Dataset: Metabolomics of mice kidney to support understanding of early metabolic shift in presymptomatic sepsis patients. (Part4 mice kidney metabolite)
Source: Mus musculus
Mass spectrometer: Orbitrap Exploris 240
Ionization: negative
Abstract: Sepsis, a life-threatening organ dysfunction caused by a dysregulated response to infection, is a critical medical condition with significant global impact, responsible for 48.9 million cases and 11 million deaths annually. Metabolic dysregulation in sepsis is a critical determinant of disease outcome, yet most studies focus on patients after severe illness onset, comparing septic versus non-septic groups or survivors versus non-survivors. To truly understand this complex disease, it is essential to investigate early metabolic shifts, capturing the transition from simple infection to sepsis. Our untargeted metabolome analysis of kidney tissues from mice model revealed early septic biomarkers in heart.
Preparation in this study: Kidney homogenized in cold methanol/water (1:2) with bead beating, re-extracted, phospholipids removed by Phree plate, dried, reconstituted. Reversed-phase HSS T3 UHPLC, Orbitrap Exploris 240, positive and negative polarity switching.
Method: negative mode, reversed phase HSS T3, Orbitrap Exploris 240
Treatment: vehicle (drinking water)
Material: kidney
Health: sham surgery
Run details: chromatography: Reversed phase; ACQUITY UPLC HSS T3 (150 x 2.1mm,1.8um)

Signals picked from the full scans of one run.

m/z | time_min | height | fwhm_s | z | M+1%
400.055 | 1.84 | 2.8e5 | 3 | 1 | 19
446.061 | 1.84 | 2.2e5 | 3 | 1 | 18
330.072 | 1.84 | 1.7e5 | 3 | - | -
349.120 | 1.84 | 1.5e5 | 3 | - | -
241.945 | 1.84 | 1.5e5 | 3 | - | -
303.005 | 1.84 | 1.2e5 | 3 | - | -
517.134 | 1.84 | 1.1e5 | 3 | - | -
286.062 | 1.84 | 1.1e5 | 3 | - | -
491.006 | 1.84 | 9.6e4 | 3 | - | -
243.942 | 1.84 | 8.7e4 | 3 | - | -
324.036 | 1.84 | 8.6e4 | 3 | - | -
653.939 | 1.84 | 8.3e4 | 3 | 1 | 37
128.878 | 1.84 | 8.2e4 | 18 | - | -
242.015 | 1.84 | 8.1e4 | 3 | - | -
103.920 | 1.84 | 8.0e4 | 4 | - | -
345.045 | 1.84 | 7.7e4 | 3 | - | -
278.049 | 1.84 | 7.7e4 | 3 | - | -
253.970 | 1.84 | 7.4e4 | 3 | - | -
205.968 | 1.84 | 7.0e4 | 3 | - | -
198.994 | 1.84 | 6.7e4 | 3 | - | -
307.000 | 1.84 | 6.6e4 | 3 | - | -
232.041 | 1.84 | 6.4e4 | 3 | - | -
89.024 | 1.85 | 4.9e5 | 17 | - | -
250.965 | 1.85 | 2.1e5 | 4 | - | -
240.937 | 1.85 | 1.9e5 | 5 | - | -
116.929 | 1.85 | 1.9e5 | 5 | - | -
242.934 | 1.85 | 1.2e5 | 5 | - | -
318.953 | 1.85 | 8.6e4 | 5 | - | -
582.866 | 1.85 | 7.8e4 | 5 | 1 | 26
278.910 | 1.85 | 7.4e4 | 4 | - | -
252.962 | 1.85 | 6.4e4 | 3 | - | -
328.982 | 1.86 | 2.1e5 | 5 | - | -
143.935 | 1.86 | 9.3e4 | 24 | - | -
276.913 | 1.86 | 8.3e4 | 5 | - | -
374.987 | 1.86 | 7.2e4 | 5 | - | -
549.167 | 1.88 | 1.1e5 | 3 | - | -
456.024 | 1.88 | 6.4e4 | 2 | - | -
327.969 | 1.91 | 4.8e5 | 3 | 1 | 7
348.026 | 1.91 | 2.3e5 | 3 | - | -
337.997 | 1.91 | 2.2e5 | 4 | 1 | 12
116.929 | 1.91 | 1.9e5 | 4 | - | -
304.869 | 1.91 | 1.8e5 | 26 | - | -
173.093 | 1.91 | 1.6e5 | 3 | - | -
303.029 | 1.91 | 9.7e4 | 3 | - | -
305.029 | 1.91 | 8.0e4 | 3 | - | -
348.859 | 1.92 | 1.9e5 | 26 | - | -
272.173 | 1.92 | 8.5e4 | 3 | - | -
332.110 | 1.92 | 8.1e4 | 3 | - | -
274.859 | 1.92 | 7.1e4 | 27 | - | -
160.842 | 1.93 | 4.0e5 | 16 | - | -
272.958 | 1.93 | 1.2e5 | 2 | - | -
126.881 | 1.93 | 1.2e5 | 19 | - | -
136.910 | 1.93 | 9.4e4 | 21 | - | -
183.848 | 1.93 | 8.6e4 | 15 | - | -
258.978 | 1.93 | 8.4e4 | 2 | - | -
304.984 | 1.93 | 8.3e4 | 2 | - | -
170.833 | 1.93 | 8.3e4 | 14 | - | -
128.035 | 1.93 | 8.1e4 | 4 | - | -
339.838 | 1.93 | 8.0e4 | 14 | - | -
187.861 | 1.93 | 7.2e4 | 6 | - | -
162.839 | 1.94 | 4.0e5 | 16 | 1 | 2
285.120 | 1.94 | 1.2e5 | 4 | - | -
178.018 | 1.94 | 9.6e4 | 3 | - | -
180.973 | 1.94 | 7.5e4 | 26 | - | -
333.121 | 1.96 | 1.5e5 | 3 | 1 | 14
250.929 | 1.96 | 1.3e5 | 3 | - | -
116.035 | 1.96 | 9.2e4 | 5 | - | -
260.958 | 1.96 | 9.2e4 | 3 | - | -
240.900 | 1.96 | 7.7e4 | 3 | - | -
119.035 | 1.97 | 2.0e5 | 4 | - | -
243.900 | 1.97 | 1.1e5 | 4 | - | -
244.167 | 1.97 | 7.0e4 | 3 | - | -
245.897 | 1.97 | 7.0e4 | 4 | - | -
257.819 | 1.98 | 1.2e5 | 12 | - | -
353.913 | 1.98 | 8.2e4 | 4 | - | -
261.109 | 1.98 | 8.1e4 | 3 | - | -
355.910 | 1.98 | 7.3e4 | 4 | - | -
129.936 | 1.99 | 2.4e5 | 11 | - | -
119.908 | 1.99 | 7.4e4 | 4 | - | -
85.947 | 1.99 | 7.3e4 | 11 | - | -
336.859 | 2.00 | 1.0e5 | 12 | - | -
239.903 | 2.00 | 9.7e4 | 13 | - | -
511.793 | 2.00 | 8.7e4 | 13 | 1 | 20
465.787 | 2.00 | 6.7e4 | 13 | 1 | 29
132.868 | 2.02 | 4.2e5 | 11 | - | -
134.865 | 2.02 | 3.4e5 | 11 | - | -
155.874 | 2.02 | 2.0e5 | 11 | - | -
229.874 | 2.02 | 1.7e5 | 12 | - | -
221.842 | 2.02 | 1.5e5 | 12 | - | -
136.863 | 2.02 | 1.3e5 | 11 | - | -
157.872 | 2.02 | 1.3e5 | 11 | - | -
180.900 | 2.02 | 1.1e5 | 12 | - | -
170.871 | 2.02 | 1.0e5 | 21 | - | -
307.856 | 2.02 | 8.1e4 | 13 | - | -
172.868 | 2.02 | 7.1e4 | 25 | - | -
256.955 | 2.02 | 7.1e4 | 13 | - | -
231.871 | 2.02 | 7.0e4 | 12 | - | -
219.845 | 2.03 | 2.4e5 | 12 | - | -
134.988 | 2.03 | 7.5e4 | 26 | - | -
207.837 | 2.04 | 5.6e5 | 7 | 1 | 3
227.894 | 2.04 | 3.9e5 | 13 | - | -
197.902 | 2.04 | 3.3e5 | 12 | - | -
137.899 | 2.04 | 3.2e5 | 14 | - | -
163.847 | 2.04 | 2.2e5 | 7 | - | -
161.850 | 2.04 | 2.0e5 | 7 | - | -
197.808 | 2.04 | 1.7e5 | 13 | - | -
219.863 | 2.04 | 1.5e5 | 8 | - | -
187.874 | 2.04 | 1.5e5 | 7 | - | -
195.811 | 2.04 | 1.4e5 | 13 | - | -
199.899 | 2.04 | 1.2e5 | 12 | - | -
255.822 | 2.04 | 1.2e5 | 13 | - | -
123.902 | 2.04 | 1.2e5 | 24 | - | -
129.867 | 2.04 | 1.1e5 | 8 | - | -
189.871 | 2.04 | 1.1e5 | 8 | - | -
238.875 | 2.04 | 9.8e4 | 11 | - | -
153.913 | 2.04 | 9.2e4 | 12 | - | -
199.805 | 2.04 | 8.5e4 | 13 | - | -
213.873 | 2.04 | 8.3e4 | 9 | - | -
148.879 | 2.04 | 8.1e4 | 14 | - | -
293.885 | 2.04 | 7.8e4 | 11 | - | -
223.902 | 2.04 | 7.7e4 | 13 | - | -
283.856 | 2.04 | 7.7e4 | 8 | - | -
123.878 | 2.04 | 7.3e4 | 12 | - | -
228.846 | 2.04 | 7.1e4 | 10 | - | -
165.844 | 2.04 | 6.5e4 | 8 | - | -
143.884 | 2.04 | 6.4e4 | 7 | - | -
265.890 | 2.04 | 6.4e4 | 7 | - | -
116.929 | 2.07 | 2.4e5 | 13 | - | -
99.926 | 2.07 | 1.8e5 | 4 | - | -
172.947 | 2.07 | 1.0e5 | 3 | - | -
127.957 | 2.08 | 6.9e4 | 4 | - | -
242.979 | 2.09 | 9.5e4 | 5 | - | -
244.968 | 2.10 | 5.4e5 | 4 | 1 | 17
155.952 | 2.10 | 5.0e5 | 4 | - | -
313.004 | 2.10 | 5.0e5 | 4 | 1 | 13
232.976 | 2.10 | 3.9e5 | 5 | 1 | 7
229.952 | 2.10 | 3.7e5 | 4 | - | -
183.947 | 2.10 | 3.4e5 | 4 | - | -
199.978 | 2.10 | 3.2e5 | 4 | - | -
268.978 | 2.10 | 3.0e5 | 6 | 1 | 6
187.978 | 2.10 | 2.9e5 | 6 | - | -
225.957 | 2.10 | 2.6e5 | 4 | - | -
188.949 | 2.10 | 2.6e5 | 6 | - | -
227.973 | 2.10 | 2.6e5 | 4 | - | -
241.974 | 2.10 | 2.6e5 | 4 | - | -
144.959 | 2.10 | 2.1e5 | 6 | - | -
221.012 | 2.10 | 2.1e5 | 4 | - | -
87.009 | 2.10 | 2.1e5 | 4 | - | -
203.014 | 2.10 | 2.1e5 | 5 | - | -
185.963 | 2.10 | 2.0e5 | 4 | - | -
229.972 | 2.10 | 1.9e5 | 6 | - | -
233.947 | 2.10 | 1.5e5 | 12 | - | -
201.038 | 2.10 | 1.4e5 | 4 | - | -
71.014 | 2.10 | 1.3e5 | 4 | - | -
245.965 | 2.10 | 1.2e5 | 4 | - | -
189.957 | 2.10 | 8.3e4 | 9 | - | -
201.071 | 2.10 | 7.8e4 | 4 | - | -
240.984 | 2.10 | 7.2e4 | 4 | - | -
196.957 | 2.10 | 7.0e4 | 6 | - | -
228.937 | 2.10 | 6.7e4 | 4 | - | -
455.948 | 2.10 | 6.5e4 | 3 | - | -
231.099 | 2.12 | 5.6e5 | 3 | 1 | 9
346.880 | 2.12 | 1.8e5 | 8 | 1 | 15
420.916 | 2.12 | 1.5e5 | 6 | 1 | 24
464.942 | 2.12 | 1.1e5 | 5 | 1 | 33
115.021 | 2.12 | 9.1e4 | 7 | - | -
375.918 | 2.12 | 9.1e4 | 5 | - | -
133.014 | 2.12 | 7.2e4 | 7 | - | -
410.887 | 2.12 | 6.6e4 | 6 | - | -
332.900 | 2.13 | 1.2e5 | 6 | - | -
376.926 | 2.13 | 1.1e5 | 4 | - | -
178.920 | 2.14 | 4.6e5 | 4 | - | -
180.917 | 2.14 | 1.7e5 | 4 | - | -
186.923 | 2.14 | 1.2e5 | 4 | - | -
188.921 | 2.14 | 9.1e4 | 3 | - | -
377.897 | 2.14 | 9.0e4 | 7 | - | -
214.897 | 2.14 | 7.6e4 | 3 | - | -
132.868 | 2.15 | 3.8e5 | 8 | - | -
134.865 | 2.15 | 3.1e5 | 7 | - | -
162.839 | 2.15 | 2.4e5 | 6 | - | -
160.842 | 2.15 | 2.3e5 | 6 | - | -
136.863 | 2.15 | 1.1e5 | 8 | - | -
157.872 | 2.15 | 1.1e5 | 7 | - | -
164.836 | 2.15 | 7.7e4 | 6 | - | -
392.885 | 2.15 | 6.8e4 | 8 | 1 | 28
261.073 | 2.15 | 6.8e4 | 3 | - | -
339.838 | 2.15 | 6.7e4 | 8 | - | -
244.130 | 2.16 | 1.6e5 | 4 | 1 | 11
262.909 | 2.16 | 9.0e4 | 7 | - | -
213.889 | 2.17 | 3.8e5 | 12 | - | -
215.886 | 2.17 | 2.4e5 | 12 | - | -
223.918 | 2.17 | 1.6e5 | 12 | - | -
169.899 | 2.17 | 1.1e5 | 6 | - | -
260.909 | 2.17 | 6.7e4 | 8 | - | -
171.896 | 2.17 | 6.5e4 | 12 | - | -
146.046 | 2.20 | 7.3e4 | 4 | - | -
217.119 | 2.21 | 4.3e5 | 4 | 1 | 10
341.984 | 2.21 | 1.1e5 | 4 | - | -
343.981 | 2.21 | 7.4e4 | 4 | - | -
116.929 | 2.22 | 2.3e5 | 7 | - | -
116.929 | 2.30 | 3.0e5 | 4 | - | -
129.936 | 2.30 | 2.4e5 | 4 | - | -
201.957 | 2.30 | 2.2e5 | 3 | - | -
161.850 | 2.30 | 1.6e5 | 7 | - | -
157.968 | 2.30 | 1.5e5 | 4 | - | -
144.923 | 2.30 | 1.4e5 | 4 | - | -
129.867 | 2.30 | 1.4e5 | 7 | - | -
189.871 | 2.30 | 1.1e5 | 7 | - | -
173.962 | 2.30 | 1.0e5 | 3 | - | -
293.885 | 2.30 | 7.7e4 | 6 | - | -
265.890 | 2.30 | 7.7e4 | 7 | - | -
85.947 | 2.30 | 7.5e4 | 5 | - | -
99.926 | 2.30 | 6.8e4 | 3 | - | -
275.919 | 2.30 | 6.5e4 | 7 | - | -
133.907 | 2.31 | 8.9e4 | 10 | - | -
102.934 | 2.31 | 7.6e4 | 6 | - | -
451.905 | 2.33 | 3.3e5 | 4 | 1 | 25
304.869 | 2.33 | 2.3e5 | 7 | - | -
237.055 | 2.33 | 1.4e5 | 4 | - | -
238.948 | 2.33 | 1.1e5 | 4 | - | -
614.838 | 2.33 | 1.1e5 | 4 | 1 | 34
274.859 | 2.33 | 9.1e4 | 14 | 1 | 20
126.881 | 2.33 | 8.7e4 | 5 | - | -
405.899 | 2.33 | 8.6e4 | 4 | - | -
350.924 | 2.33 | 8.4e4 | 4 | - | -
630.966 | 2.33 | 6.5e4 | 3 | - | -
148.044 | 2.34 | 5.1e5 | 4 | 1 | 5
132.868 | 2.34 | 4.0e5 | 4 | - | -
442.017 | 2.34 | 3.1e5 | 3 | - | -
134.865 | 2.34 | 3.0e5 | 5 | - | -
160.842 | 2.34 | 2.8e5 | 4 | - | -
162.839 | 2.34 | 2.7e5 | 4 | - | -
293.975 | 2.34 | 2.7e5 | 4 | - | -
282.937 | 2.34 | 2.6e5 | 4 | - | -
272.909 | 2.34 | 2.5e5 | 4 | - | -
336.992 | 2.34 | 2.4e5 | 4 | - | -
155.874 | 2.34 | 2.3e5 | 4 | - | -
326.964 | 2.34 | 2.3e5 | 4 | 1 | 10
348.859 | 2.34 | 2.0e5 | 18 | - | -
360.953 | 2.34 | 1.8e5 | 4 | 1 | 17
290.987 | 2.34 | 1.8e5 | 4 | - | -
248.976 | 2.34 | 1.8e5 | 4 | - | -
510.005 | 2.34 | 1.8e5 | 3 | - | -
274.906 | 2.34 | 1.6e5 | 4 | - | -
157.872 | 2.34 | 1.6e5 | 4 | - | -
385.983 | 2.34 | 1.5e5 | 3 | - | -
283.946 | 2.34 | 1.5e5 | 4 | - | -
273.917 | 2.34 | 1.4e5 | 3 | - | -
352.022 | 2.34 | 1.3e5 | 3 | - | -
463.999 | 2.34 | 1.3e5 | 3 | - | -
301.982 | 2.34 | 1.3e5 | 4 | 1 | 20
232.931 | 2.34 | 1.2e5 | 6 | - | -
308.885 | 2.34 | 1.1e5 | 4 | - | -
233.953 | 2.34 | 1.1e5 | 3 | - | -
310.882 | 2.34 | 1.0e5 | 4 | - | -
188.941 | 2.34 | 8.9e4 | 6 | 1 | 19
284.934 | 2.34 | 8.7e4 | 4 | - | -
223.924 | 2.34 | 8.6e4 | 3 | - | -
170.941 | 2.34 | 8.5e4 | 110 | - | -
338.972 | 2.34 | 8.0e4 | 4 | - | -
406.959 | 2.34 | 7.8e4 | 4 | - | -
128.878 | 2.34 | 7.4e4 | 4 | - | -
164.836 | 2.34 | 7.3e4 | 5 | - | -
285.942 | 2.34 | 6.9e4 | 4 | - | -
404.980 | 2.34 | 6.8e4 | 3 | - | -
136.863 | 2.35 | 1.1e5 | 5 | - | -
170.833 | 2.35 | 8.1e4 | 24 | - | -
171.947 | 2.39 | 3.9e5 | 3 | - | -
129.936 | 2.39 | 3.3e5 | 3 | - | -
116.929 | 2.39 | 3.1e5 | 12 | - | -
201.958 | 2.39 | 2.3e5 | 3 | - | -
144.923 | 2.39 | 2.2e5 | 3 | - | -
243.968 | 2.39 | 1.8e5 | 3 | - | -
157.968 | 2.39 | 1.4e5 | 3 | - | -
119.908 | 2.39 | 1.1e5 | 3 | - | -
173.963 | 2.39 | 1.1e5 | 3 | - | -
101.934 | 2.39 | 1.0e5 | 3 | - | -
115.921 | 2.39 | 9.7e4 | 3 | - | -
99.926 | 2.39 | 8.4e4 | 3 | - | -
134.895 | 2.39 | 8.3e4 | 3 | - | -
243.932 | 2.39 | 7.7e4 | 3 | - | -
285.874 | 2.41 | 2.0e5 | 4 | 1 | 7
115.004 | 2.41 | 1.7e5 | 5 | - | -
295.903 | 2.41 | 1.7e5 | 5 | - | -
305.932 | 2.41 | 1.4e5 | 5 | 1 | 9
275.845 | 2.41 | 1.2e5 | 5 | - | -
277.842 | 2.41 | 9.7e4 | 5 | - | -
71.014 | 2.41 | 9.5e4 | 5 | - | -
277.937 | 2.41 | 7.4e4 | 5 | - | -
267.908 | 2.41 | 6.8e4 | 5 | - | -
272.173 | 2.42 | 6.8e4 | 5 | - | -
111.020 | 2.46 | 8.9e4 | 2 | - | -
134.988 | 2.49 | 8.9e4 | 117 | - | -
132.868 | 2.50 | 4.2e5 | 7 | - | -
134.865 | 2.50 | 3.3e5 | 7 | - | -
155.874 | 2.50 | 3.0e5 | 4 | - | -
219.845 | 2.50 | 2.5e5 | 28 | - | -
160.842 | 2.50 | 2.2e5 | 8 | 1 | 4
229.874 | 2.50 | 2.0e5 | 13 | - | -
157.872 | 2.50 | 1.9e5 | 4 | - | -
221.842 | 2.50 | 1.6e5 | 29 | - | -
136.863 | 2.50 | 1.3e5 | 7 | - | -
208.918 | 2.50 | 8.1e4 | 4 | - | -
181.995 | 2.50 | 7.0e4 | 4 | - | -
255.822 | 2.51 | 1.0e5 | 26 | - | -
257.819 | 2.51 | 1.0e5 | 29 | - | -
231.871 | 2.51 | 7.1e4 | 13 | - | -
161.850 | 2.53 | 3.1e5 | 10 | - | -
209.834 | 2.53 | 2.5e5 | 10 | - | -
197.808 | 2.53 | 2.3e5 | 10 | - | -
195.811 | 2.53 | 1.9e5 | 10 | - | -
199.805 | 2.53 | 1.1e5 | 8 | - | -
228.846 | 2.53 | 1.1e5 | 10 | - | -
165.844 | 2.53 | 1.0e5 | 10 | - | -
163.847 | 2.54 | 3.1e5 | 10 | - | -
189.871 | 2.54 | 1.3e5 | 10 | - | -
238.875 | 2.54 | 1.3e5 | 15 | - | -
213.873 | 2.54 | 1.2e5 | 10 | - | -
123.878 | 2.54 | 1.1e5 | 11 | - | -
230.843 | 2.54 | 7.5e4 | 10 | - | -
129.936 | 2.55 | 4.0e5 | 5 | - | -
144.923 | 2.55 | 2.1e5 | 5 | - | -
219.863 | 2.55 | 2.1e5 | 11 | - | -
171.947 | 2.55 | 2.1e5 | 5 | - | -
187.874 | 2.55 | 2.0e5 | 11 | - | -
173.926 | 2.55 | 1.6e5 | 5 | - | -
119.908 | 2.55 | 1.5e5 | 5 | - | -
201.957 | 2.55 | 1.3e5 | 4 | - | -
85.947 | 2.55 | 1.2e5 | 5 | - | -
101.934 | 2.55 | 1.1e5 | 5 | - | -
143.884 | 2.55 | 8.8e4 | 10 | - | -
115.921 | 2.55 | 8.5e4 | 5 | - | -
283.856 | 2.55 | 8.1e4 | 11 | - | -
157.968 | 2.55 | 7.5e4 | 5 | - | -
210.879 | 2.55 | 7.3e4 | 10 | - | -
99.926 | 2.55 | 6.9e4 | 5 | - | -
163.897 | 2.55 | 6.5e4 | 5 | - | -
148.879 | 2.58 | 9.6e4 | 24 | - | -
293.885 | 2.58 | 8.9e4 | 10 | - | -
265.890 | 2.58 | 8.4e4 | 7 | - | -
248.904 | 2.58 | 7.3e4 | 17 | - | -
218.939 | 2.62 | 3.8e5 | 6 | 1 | 6
298.906 | 2.62 | 3.6e5 | 6 | - | -
228.968 | 2.62 | 3.3e5 | 6 | 1 | 8
300.903 | 2.62 | 1.8e5 | 6 | - | -
244.963 | 2.62 | 1.3e5 | 6 | - | -
210.958 | 2.62 | 1.2e5 | 7 | - | -
250.905 | 2.62 | 1.1e5 | 5 | - | -
234.934 | 2.62 | 1.0e5 | 6 | - | -
330.916 | 2.62 | 7.8e4 | 6 | - | -
256.963 | 2.62 | 7.1e4 | 9 | - | -
345.966 | 2.63 | 5.6e5 | 4 | 1 | 13
309.989 | 2.63 | 4.1e5 | 4 | 1 | 11
381.943 | 2.63 | 2.5e5 | 4 | 1 | 14
292.871 | 2.63 | 2.3e5 | 5 | 1 | 7
227.960 | 2.63 | 1.9e5 | 5 | - | -
256.894 | 2.63 | 1.6e5 | 5 | - | -
208.910 | 2.63 | 1.5e5 | 6 | - | -
290.010 | 2.63 | 1.3e5 | 5 | - | -
275.906 | 2.63 | 1.2e5 | 6 | - | -
385.891 | 2.63 | 1.0e5 | 4 | - | -
439.032 | 2.63 | 1.0e5 | 3 | - | -
311.883 | 2.63 | 9.2e4 | 6 | - | -
350.885 | 2.63 | 8.3e4 | 4 | - | -
210.907 | 2.63 | 7.6e4 | 6 | - | -
225.934 | 2.63 | 7.2e4 | 4 | - | -
260.934 | 2.63 | 6.7e4 | 6 | - | -
132.868 | 2.64 | 4.1e5 | 4 | - | -
134.865 | 2.64 | 3.3e5 | 4 | - | -
217.931 | 2.64 | 2.7e5 | 4 | - | -
155.874 | 2.64 | 2.1e5 | 4 | - | -
253.909 | 2.64 | 1.6e5 | 3 | - | -
262.015 | 2.64 | 1.5e5 | 5 | - | -
157.872 | 2.64 | 1.3e5 | 4 | - | -
348.888 | 2.64 | 1.3e5 | 4 | - | -
136.863 | 2.64 | 1.2e5 | 4 | - | -
243.062 | 2.64 | 1.1e5 | 4 | - | -
312.911 | 2.64 | 1.1e5 | 4 | - | -
255.906 | 2.64 | 1.0e5 | 3 | - | -
302.136 | 2.64 | 1.0e5 | 4 | 1 | 14
244.004 | 2.64 | 9.4e4 | 4 | - | -
219.928 | 2.64 | 8.8e4 | 4 | - | -
373.890 | 2.64 | 8.1e4 | 4 | - | -
322.940 | 2.64 | 7.8e4 | 4 | - | -
129.936 | 2.71 | 4.5e5 | 6 | 1 | 5
144.923 | 2.71 | 2.5e5 | 3 | - | -
161.850 | 2.71 | 2.5e5 | 11 | - | -
119.908 | 2.71 | 1.4e5 | 4 | - | -
171.947 | 2.71 | 1.4e5 | 4 | - | -
101.934 | 2.71 | 1.2e5 | 3 | - | -
201.957 | 2.71 | 1.1e5 | 3 | - | -
134.895 | 2.71 | 9.9e4 | 3 | - | -
115.921 | 2.71 | 9.4e4 | 3 | - | -
99.926 | 2.71 | 9.3e4 | 3 | - | -
165.844 | 2.71 | 7.8e4 | 11 | - | -
283.856 | 2.71 | 7.8e4 | 11 | - | -
163.897 | 2.71 | 7.3e4 | 4 | - | -
157.968 | 2.71 | 6.7e4 | 4 | - | -
258.182 | 2.73 | 3.4e5 | 5 | 1 | 15
265.890 | 2.74 | 9.0e4 | 11 | - | -
